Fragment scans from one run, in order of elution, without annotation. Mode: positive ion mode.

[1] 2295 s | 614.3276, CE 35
m/z 606.1497 intensidad 56; m/z 596.2837 intensidad 1000; m/z 595.5980 intensidad 475; m/z 582.2056 intensidad 56; m/z 578.4954 intensidad 85; m/z 570.5041 intensidad 213; m/z 569.5186 intensidad 543; m/z 568.3613 intensidad 126; m/z 560.6653 intensidad 114; m/z 557.9832 intensidad 169; m/z 556.3965 intensidad 163; m/z 542.3001 intensidad 184; m/z 533.1978 intensidad 62; m/z 528.5995 intensidad 50; m/z 526.9127 intensidad 89; m/z 525.6138 intensidad 445; m/z 524.3552 intensidad 59; m/z 516.3375 intensidad 53; m/z 513.1168 intensidad 79; m/z 508.2490 intensidad 65; m/z 497.3582 intensidad 83; m/z 485.3358 intensidad 82; m/z 484.0138 intensidad 68; m/z 482.5557 intensidad 73; m/z 467.3909 intensidad 194; m/z 436.3428 intensidad 154; m/z 434.9893 intensidad 98; m/z 417.3128 intensidad 120; m/z 398.1473 intensidad 90; m/z 381.2092 intensidad 58; m/z 370.3539 intensidad 85; m/z 368.9016 intensidad 59; m/z 359.0296 intensidad 77; m/z 291.1549 intensidad 67; m/z 259.1258 intensidad 137; m/z 245.0646 intensidad 55

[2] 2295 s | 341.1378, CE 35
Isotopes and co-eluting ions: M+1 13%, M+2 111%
m/z 323.1601 intensidad 1000; m/z 313.2468 intensidad 43; m/z 311.0889 intensidad 246; m/z 309.1570 intensidad 107; m/z 296.9832 intensidad 29; m/z 291.1992 intensidad 224; m/z 271.1066 intensidad 124; m/z 263.1713 intensidad 24; m/z 217.1779 intensidad 94; m/z 189.1367 intensidad 32; m/z 187.0946 intensidad 104; m/z 179.0932 intensidad 21; m/z 177.0721 intensidad 20; m/z 174.9841 intensidad 53; m/z 161.0891 intensidad 55; m/z 136.9770 intensidad 196

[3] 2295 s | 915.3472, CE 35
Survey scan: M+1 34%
m/z 898.5141 intensidad 572; m/z 897.4149 intensidad 818; m/z 884.5239 intensidad 900; m/z 873.5690 intensidad 348; m/z 872.7565 intensidad 348; m/z 855.4216 intensidad 236; m/z 834.2203 intensidad 348; m/z 828.7625 intensidad 213; m/z 825.2968 intensidad 361; m/z 798.5253 intensidad 1000; m/z 769.0826 intensidad 554; m/z 754.4073 intensidad 486; m/z 703.5770 intensidad 211; m/z 690.7432 intensidad 314; m/z 684.1277 intensidad 547; m/z 659.7001 intensidad 498; m/z 625.3031 intensidad 223; m/z 621.2967 intensidad 310; m/z 590.7955 intensidad 522; m/z 502.4069 intensidad 672; m/z 472.2437 intensidad 970; m/z 328.8640 intensidad 548

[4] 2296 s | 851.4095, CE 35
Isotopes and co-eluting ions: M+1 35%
m/z 833.5007 intensidad 72; m/z 815.3861 intensidad 31; m/z 807.3193 intensidad 22; m/z 797.5915 intensidad 22; m/z 761.5344 intensidad 312; m/z 743.5743 intensidad 23; m/z 719.4705 intensidad 815; m/z 701.5202 intensidad 84; m/z 683.2509 intensidad 80; m/z 665.4205 intensidad 53; m/z 641.3049 intensidad 53; m/z 629.4506 intensidad 438; m/z 587.4216 intensidad 1000; m/z 551.3514 intensidad 96; m/z 533.4836 intensidad 69; m/z 497.3249 intensidad 175; m/z 474.3735 intensidad 37; m/z 455.3594 intensidad 328; m/z 377.1391 intensidad 77; m/z 342.3647 intensidad 70; m/z 245.2332 intensidad 39

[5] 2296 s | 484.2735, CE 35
m/z 475.7150 intensidad 51; m/z 474.8845 intensidad 29; m/z 467.1888 intensidad 116; m/z 466.1223 intensidad 1000; m/z 449.0669 intensidad 31; m/z 448.2158 intensidad 52; m/z 440.3510 intensidad 21; m/z 439.4411 intensidad 31; m/z 423.3540 intensidad 40; m/z 422.3956 intensidad 27; m/z 420.4997 intensidad 25; m/z 412.1916 intensidad 31; m/z 403.2224 intensidad 30; m/z 391.1733 intensidad 135; m/z 373.1398 intensidad 21; m/z 363.1465 intensidad 29; m/z 337.2003 intensidad 482; m/z 333.1321 intensidad 25; m/z 322.1124 intensidad 23; m/z 291.2076 intensidad 21; m/z 286.3144 intensidad 32; m/z 244.2527 intensidad 20; m/z 211.0672 intensidad 31; m/z 192.8764 intensidad 28

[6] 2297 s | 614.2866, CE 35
m/z 597.1095 intensidad 642; m/z 596.2980 intensidad 1000; m/z 595.3719 intensidad 722; m/z 579.3510 intensidad 132; m/z 578.3234 intensidad 115; m/z 577.3449 intensidad 129; m/z 570.5245 intensidad 335; m/z 569.5280 intensidad 576; m/z 568.3456 intensidad 227; m/z 561.0365 intensidad 163; m/z 552.6011 intensidad 168; m/z 551.5475 intensidad 169; m/z 548.7346 intensidad 268; m/z 534.8823 intensidad 102; m/z 531.3664 intensidad 141; m/z 527.5849 intensidad 191; m/z 522.2424 intensidad 147; m/z 513.4610 intensidad 111; m/z 493.1459 intensidad 176; m/z 485.4509 intensidad 230; m/z 484.4774 intensidad 176; m/z 475.3925 intensidad 214; m/z 474.3332 intensidad 102; m/z 473.0999 intensidad 193; m/z 470.7850 intensidad 193; m/z 467.5509 intensidad 106; m/z 463.4208 intensidad 125; m/z 439.1822 intensidad 175; m/z 434.4670 intensidad 133; m/z 429.1760 intensidad 138; m/z 409.4293 intensidad 104; m/z 368.2529 intensidad 106; m/z 358.3311 intensidad 133; m/z 341.1624 intensidad 226; m/z 301.1600 intensidad 139; m/z 284.1843 intensidad 160

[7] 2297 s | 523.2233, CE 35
m/z 514.3822 intensidad 50; m/z 513.6835 intensidad 39; m/z 508.7827 intensidad 29; m/z 506.3513 intensidad 44; m/z 505.2917 intensidad 621; m/z 504.3746 intensidad 194; m/z 499.7394 intensidad 87; m/z 497.2532 intensidad 35; m/z 493.3019 intensidad 50; m/z 487.8345 intensidad 54; m/z 486.9913 intensidad 59; m/z 478.3345 intensidad 71; m/z 461.7905 intensidad 34; m/z 458.4357 intensidad 52; m/z 443.4831 intensidad 32; m/z 421.2601 intensidad 42; m/z 402.4120 intensidad 55; m/z 393.2773 intensidad 32; m/z 391.1744 intensidad 68; m/z 386.4146 intensidad 33; m/z 361.1622 intensidad 87; m/z 360.3245 intensidad 50; m/z 343.8406 intensidad 1000; m/z 342.7723 intensidad 796; m/z 340.2386 intensidad 32; m/z 329.2083 intensidad 40; m/z 289.7114 intensidad 39; m/z 274.2459 intensidad 36; m/z 273.0953 intensidad 51; m/z 223.9294 intensidad 73; m/z 222.8798 intensidad 52; m/z 218.1792 intensidad 36; m/z 182.1402 intensidad 70; m/z 181.1044 intensidad 349; m/z 163.0654 intensidad 107; m/z 138.9948 intensidad 45

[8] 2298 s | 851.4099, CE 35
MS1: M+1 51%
m/z 833.5192 intensidad 71; m/z 815.5823 intensidad 28; m/z 807.3352 intensidad 35; m/z 797.4235 intensidad 21; m/z 761.3718 intensidad 472; m/z 719.3730 intensidad 1000; m/z 701.4979 intensidad 74; m/z 683.1813 intensidad 66; m/z 665.3974 intensidad 57; m/z 641.4655 intensidad 70; m/z 629.3690 intensidad 423; m/z 606.3566 intensidad 31; m/z 587.3073 intensidad 957; m/z 569.5132 intensidad 54; m/z 551.4090 intensidad 119; m/z 533.4879 intensidad 28; m/z 497.4481 intensidad 175; m/z 474.4036 intensidad 47; m/z 455.4104 intensidad 407; m/z 377.3107 intensidad 104; m/z 342.2926 intensidad 41; m/z 245.1557 intensidad 53

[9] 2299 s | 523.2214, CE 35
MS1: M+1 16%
m/z 514.4125 intensidad 34; m/z 513.6544 intensidad 94; m/z 509.0680 intensidad 76; m/z 506.1388 intensidad 32; m/z 505.3026 intensidad 277; m/z 504.3038 intensidad 147; m/z 491.2925 intensidad 38; m/z 467.3577 intensidad 51; m/z 458.3527 intensidad 90; m/z 433.4895 intensidad 42; m/z 411.9141 intensidad 44; m/z 401.1609 intensidad 63; m/z 393.3827 intensidad 71; m/z 391.3816 intensidad 64; m/z 373.4394 intensidad 32; m/z 361.1684 intensidad 192; m/z 358.3564 intensidad 39; m/z 355.3004 intensidad 49; m/z 343.9627 intensidad 1000; m/z 342.9609 intensidad 896; m/z 342.2811 intensidad 188; m/z 337.3398 intensidad 78; m/z 325.0310 intensidad 92; m/z 324.0077 intensidad 36; m/z 277.0198 intensidad 31; m/z 275.1908 intensidad 75; m/z 273.0696 intensidad 50; m/z 259.1746 intensidad 35; m/z 229.1431 intensidad 33; m/z 224.2244 intensidad 62; m/z 223.0713 intensidad 87; m/z 182.0284 intensidad 109; m/z 180.9395 intensidad 216; m/z 180.0830 intensidad 42; m/z 163.0783 intensidad 116; m/z 138.9451 intensidad 32

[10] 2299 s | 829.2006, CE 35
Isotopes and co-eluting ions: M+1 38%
m/z 811.3856 intensidad 107; m/z 810.3932 intensidad 1000; m/z 807.2083 intensidad 521; m/z 798.5604 intensidad 98; m/z 784.0406 intensidad 93; m/z 779.7593 intensidad 545; m/z 767.8134 intensidad 465; m/z 766.8684 intensidad 212; m/z 754.5042 intensidad 223; m/z 741.7065 intensidad 375; m/z 739.5051 intensidad 153; m/z 726.1519 intensidad 411; m/z 717.1649 intensidad 180; m/z 710.7421 intensidad 384; m/z 699.2154 intensidad 215; m/z 696.4963 intensidad 336; m/z 683.5829 intensidad 271; m/z 670.4919 intensidad 142; m/z 646.2830 intensidad 263; m/z 623.3588 intensidad 94; m/z 617.3696 intensidad 160; m/z 607.3004 intensidad 168; m/z 570.7271 intensidad 170; m/z 555.4106 intensidad 145; m/z 527.2787 intensidad 136; m/z 512.3280 intensidad 254; m/z 503.1723 intensidad 103; m/z 483.2546 intensidad 80; m/z 455.3000 intensidad 107; m/z 447.4539 intensidad 98; m/z 439.0848 intensidad 156; m/z 426.3897 intensidad 136; m/z 417.4454 intensidad 253; m/z 415.4070 intensidad 117; m/z 354.4308 intensidad 145; m/z 308.0363 intensidad 234

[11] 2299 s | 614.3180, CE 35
m/z 601.5889 intensidad 58; m/z 596.4140 intensidad 733; m/z 595.4203 intensidad 194; m/z 591.8112 intensidad 247; m/z 582.6398 intensidad 89; m/z 578.4072 intensidad 70; m/z 570.4318 intensidad 375; m/z 569.4868 intensidad 1000; m/z 568.1924 intensidad 109; m/z 552.3804 intensidad 327; m/z 551.4362 intensidad 89; m/z 548.7307 intensidad 214; m/z 547.6080 intensidad 74; m/z 546.8224 intensidad 229; m/z 533.2139 intensidad 134; m/z 532.2115 intensidad 57; m/z 528.4496 intensidad 116; m/z 524.2719 intensidad 134; m/z 522.4868 intensidad 77; m/z 493.2040 intensidad 146; m/z 490.3278 intensidad 79; m/z 485.2910 intensidad 67; m/z 460.0928 intensidad 58; m/z 451.1483 intensidad 72; m/z 449.3327 intensidad 57; m/z 438.1425 intensidad 73; m/z 436.3116 intensidad 78; m/z 426.4915 intensidad 66; m/z 395.2076 intensidad 57; m/z 382.4390 intensidad 78; m/z 372.9395 intensidad 108; m/z 352.0201 intensidad 75; m/z 317.9767 intensidad 109; m/z 285.2746 intensidad 86; m/z 278.2636 intensidad 56; m/z 260.1656 intensidad 88

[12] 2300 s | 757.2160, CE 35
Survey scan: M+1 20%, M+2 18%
m/z 748.2922 intensidad 20; m/z 743.5983 intensidad 28; m/z 739.4677 intensidad 28; m/z 738.5052 intensidad 33; m/z 721.2282 intensidad 31; m/z 625.2866 intensidad 668; m/z 624.5246 intensidad 28; m/z 595.2573 intensidad 73; m/z 463.2562 intensidad 786; m/z 458.3992 intensidad 25; m/z 301.1806 intensidad 1000; m/z 286.3005 intensidad 37; m/z 258.0327 intensidad 36

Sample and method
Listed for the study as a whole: Petroselinum crispum, blank sample
MS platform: LTQ-FT (Thermo Fisher Scientific)
Sample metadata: tissue: root; treatment: cultivation shelf grown; cultivar: Paramount; organism: Petroselinum crispum
Dataset: LC-MS analysis of parsley
